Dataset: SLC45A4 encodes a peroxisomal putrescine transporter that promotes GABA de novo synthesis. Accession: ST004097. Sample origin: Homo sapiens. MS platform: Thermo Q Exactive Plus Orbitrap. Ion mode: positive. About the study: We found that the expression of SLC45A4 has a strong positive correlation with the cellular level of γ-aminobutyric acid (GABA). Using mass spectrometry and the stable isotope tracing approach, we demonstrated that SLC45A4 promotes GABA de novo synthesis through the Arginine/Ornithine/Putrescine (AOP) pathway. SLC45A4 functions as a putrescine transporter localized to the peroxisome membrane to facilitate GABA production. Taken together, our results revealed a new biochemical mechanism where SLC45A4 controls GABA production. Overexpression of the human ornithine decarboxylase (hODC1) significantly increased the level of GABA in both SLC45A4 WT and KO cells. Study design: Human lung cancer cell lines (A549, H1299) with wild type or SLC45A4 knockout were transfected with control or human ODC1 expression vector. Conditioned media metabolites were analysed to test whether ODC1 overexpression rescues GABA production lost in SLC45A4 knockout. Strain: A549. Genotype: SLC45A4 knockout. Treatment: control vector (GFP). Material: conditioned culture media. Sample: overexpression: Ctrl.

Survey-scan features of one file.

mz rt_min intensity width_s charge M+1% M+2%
144.066 15.77 4.7e4 33 - - -
451.288 15.77 4.7e4 7 - - -
327.201 15.77 4.5e4 3 - - -
212.128 15.77 4.5e4 15 - - -
606.370 15.77 4.4e4 4 - - -
433.284 15.77 4.2e4 1 - - -
171.113 15.77 4.1e4 35 - - -
248.149 15.77 3.9e4 3 - - -
84.045 15.77 3.7e4 5 - - -
174.113 15.78 1.1e5 164 - - -
158.922 15.78 5.5e4 43 - - -
216.159 15.78 4.2e4 8 - - -
226.165 15.78 5.0e4 70 - - -
473.301 15.78 4.7e4 6 - - -
86.061 15.79 1.6e5 160 - - -
222.062 15.79 9.9e4 39 - - -
281.159 15.79 5.4e4 16 - - -
153.103 15.79 4.4e4 6 - - -
173.092 15.79 4.2e4 11 - - -
209.078 15.79 3.9e4 2 - - -
262.165 15.80 5.8e4 158 - - -
237.164 15.80 4.4e4 6 - - -
145.061 15.81 7.9e4 74 - - -
503.330 15.81 5.4e4 19 - - -
90.055 15.81 2.0e5 125 - - -
365.106 15.81 4.8e4 13 - - -
266.160 15.81 4.8e4 126 - - -
240.991 15.82 4.4e4 4 - - -
254.160 15.82 1.8e5 587 - - -
143.056 15.82 9.9e4 43 - - -
123.117 15.82 4.2e4 4 - - -
141.041 15.83 1.2e5 26 - - -
138.055 15.83 8.3e4 405 - - -
159.076 15.83 6.8e4 73 - - -
182.081 15.83 4.9e4 40 - - -
206.102 15.83 4.6e4 86 - - -
183.113 15.83 4.3e4 13 - - -
126.055 15.83 4.0e4 2 - - -
269.016 15.83 3.9e4 13 - - -
206.129 15.83 3.9e4 15 - - -
